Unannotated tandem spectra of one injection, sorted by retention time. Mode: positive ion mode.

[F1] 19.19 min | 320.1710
[100.047, 100]
[102.996, 12]
[125.061, 50]
[144.914, 29]
[144.947, 9]
[148.837, 14]
[175.984, 15]
[187.861, 11]
[202.904, 19]
[245.829, 8]

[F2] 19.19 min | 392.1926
[100.047, 100]
[101.048, 14]
[110.047, 22]
[150.958, 11]
[152.910, 19]
[170.948, 10]
[210.935, 9]
[236.831, 32]
[256.817, 23]
[258.870, 16]

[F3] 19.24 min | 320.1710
[100.047, 100]
[107.044, 12]
[130.028, 23]
[132.077, 12]
[152.904, 25]
[171.065, 9]
[182.907, 10]
[184.897, 14]
[220.915, 12]
[231.820, 15]

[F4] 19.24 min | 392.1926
[100.049, 100]
[177.121, 47]
[180.989, 35]
[186.920, 24]
[216.089, 29]
[218.858, 44]
[225.077, 36]
[247.919, 15]
[258.876, 17]
[331.050, 18]

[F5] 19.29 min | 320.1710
[100.048, 100]
[109.032, 23]
[111.079, 39]
[122.972, 12]
[147.111, 18]
[147.927, 16]
[185.901, 13]
[202.903, 10]
[220.918, 19]
[245.120, 11]

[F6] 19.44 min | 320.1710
[100.045, 100]
[101.048, 22]
[107.011, 42]
[125.057, 57]
[141.071, 21]
[143.053, 18]
[156.086, 23]
[188.908, 32]
[202.911, 47]
[214.851, 33]

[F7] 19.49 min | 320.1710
[100.046, 100]
[116.050, 12]
[121.016, 38]
[125.058, 46]
[140.948, 23]
[141.071, 41]
[154.084, 34]
[159.894, 27]
[160.973, 13]
[215.867, 12]

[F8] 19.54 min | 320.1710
[100.047, 100]
[101.045, 9]
[107.078, 8]
[111.076, 25]
[120.044, 18]
[130.078, 11]
[156.954, 14]
[188.928, 10]
[220.912, 12]
[298.235, 7]

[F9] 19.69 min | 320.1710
[100.047, 100]
[101.037, 14]
[102.090, 4]
[125.055, 11]
[142.951, 8]
[188.900, 5]
[192.092, 5]
[202.911, 14]
[218.953, 11]
[244.878, 15]

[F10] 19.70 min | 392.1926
[100.052, 100]
[152.898, 44]
[158.976, 21]
[169.015, 18]
[179.034, 18]
[189.044, 42]
[208.898, 28]
[220.921, 40]
[254.855, 22]
[274.836, 32]

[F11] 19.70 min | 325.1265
[101.019, 13]
[118.074, 43]
[128.934, 9]
[148.910, 35]
[152.933, 13]
[160.903, 8]
[178.943, 41]
[202.907, 100]
[220.925, 10]
[232.865, 20]

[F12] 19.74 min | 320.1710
[100.046, 100]
[100.925, 29]
[105.068, 24]
[113.065, 22]
[125.939, 50]
[140.961, 52]
[184.895, 26]
[199.146, 42]
[201.921, 29]
[202.915, 21]

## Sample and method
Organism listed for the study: Homo sapiens
Mass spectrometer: 6530 QTOF
Project: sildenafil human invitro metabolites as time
